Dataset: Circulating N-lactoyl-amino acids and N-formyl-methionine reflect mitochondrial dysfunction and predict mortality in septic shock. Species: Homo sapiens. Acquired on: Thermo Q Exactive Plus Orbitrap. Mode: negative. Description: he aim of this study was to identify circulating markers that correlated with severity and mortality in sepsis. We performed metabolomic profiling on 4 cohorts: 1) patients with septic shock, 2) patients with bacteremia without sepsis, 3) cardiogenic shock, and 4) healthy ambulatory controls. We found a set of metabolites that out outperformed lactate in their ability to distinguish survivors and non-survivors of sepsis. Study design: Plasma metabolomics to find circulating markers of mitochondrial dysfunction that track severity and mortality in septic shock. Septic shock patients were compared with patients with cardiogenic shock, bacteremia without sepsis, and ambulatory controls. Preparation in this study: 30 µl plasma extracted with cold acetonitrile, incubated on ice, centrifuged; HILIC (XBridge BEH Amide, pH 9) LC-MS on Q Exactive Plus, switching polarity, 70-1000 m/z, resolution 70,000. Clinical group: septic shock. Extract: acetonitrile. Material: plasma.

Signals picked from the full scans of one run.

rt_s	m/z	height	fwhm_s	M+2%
190	320.066	6.1e4	7	-
190	153.869	5.8e4	5	-
190	243.171	3.7e4	23	-
191	152.884	9.1e5	9	-
191	136.892	7.4e5	17	-
191	353.161	7.4e5	13	-
191	269.151	6.6e5	7	-
191	524.101	5.0e5	7	35
191	210.842	3.6e5	11	-
191	262.620	3.5e5	14	-
191	154.881	2.9e5	9	-
191	250.949	2.7e5	6	-
191	290.919	2.5e5	7	-
191	212.839	2.1e5	11	-
191	581.240	2.1e5	9	-
191	389.137	1.9e5	11	-
191	299.045	1.6e5	11	-
191	92.026	1.6e5	17	-
191	280.036	1.5e5	7	-
191	201.027	1.4e5	7	-
191	202.072	1.4e5	12	-
191	71.014	1.4e5	36	-
191	136.028	1.3e5	7	-
191	300.067	1.2e5	12	-
191	421.127	1.1e5	5	-
191	137.892	1.1e5	15	-
191	168.858	1.1e5	9	-
191	272.795	1.0e5	11	-
191	115.004	9.8e4	15	-
191	226.816	9.3e4	11	-
191	342.733	9.0e4	9	-
191	324.762	8.9e4	9	-
191	220.065	8.1e4	9	-
191	158.021	7.7e4	13	-
191	302.065	7.6e4	11	-
191	317.065	7.6e4	7	-
191	293.997	7.2e4	6	-
191	373.101	6.5e4	12	-
191	305.127	6.1e4	5	-
191	224.819	6.0e4	11	-
191	90.010	6.0e4	47	-
191	211.098	5.7e4	17	-
191	330.754	5.6e4	9	-
191	199.011	5.6e4	14	-
191	214.836	5.0e4	8	-
191	300.749	4.2e4	6	-
191	122.036	4.1e4	5	-
191	158.871	3.9e4	8	-
192	255.135	6.7e5	13	-
192	268.801	5.1e5	11	-
192	111.020	3.9e5	9	-
192	110.899	3.4e5	14	-
192	135.895	3.0e5	15	-
192	144.045	3.0e5	9	-
192	208.845	2.8e5	11	-
192	294.993	2.5e5	9	-
192	197.068	2.3e5	12	-
192	85.030	2.0e5	26	-
192	275.036	2.0e5	12	-
192	495.296	1.9e5	23	-
192	284.775	1.9e5	11	-
192	371.105	1.9e5	14	-
192	182.032	1.7e5	13	-
192	326.759	1.6e5	9	-
192	286.772	1.5e5	9	-
192	168.832	1.0e5	13	-
192	149.045	9.9e4	12	-
192	147.030	8.5e4	12	-
192	342.078	8.4e4	13	-
192	277.119	7.8e4	12	-
192	402.213	7.5e4	14	-
192	166.860	7.1e4	9	-
192	175.025	7.1e4	14	-
192	570.124	7.0e4	6	-
192	267.135	6.8e4	14	-
192	277.096	6.4e4	12	-
192	309.101	6.4e4	13	-
192	258.992	6.4e4	12	-
192	288.769	6.0e4	6	-
192	386.715	5.7e4	9	-
192	501.226	5.7e4	7	-
192	226.996	5.3e4	8	-
192	273.038	5.1e4	11	-
192	401.145	4.4e4	11	-
192	140.035	4.1e4	8	-
192	171.832	3.9e4	11	-
193	173.004	4.9e5	11	-
193	98.967	3.9e5	11	-
193	270.798	3.6e5	9	-
193	266.804	2.8e5	11	-
193	149.987	2.5e5	12	-
193	221.030	2.1e5	13	-
193	539.271	2.1e5	15	-
193	181.042	1.8e5	6	-
193	132.900	1.7e5	15	-
193	112.047	1.4e5	6	-
193	398.104	1.3e5	12	-
193	328.757	1.3e5	9	-
193	246.044	1.2e5	26	-
193	282.778	1.1e5	11	-
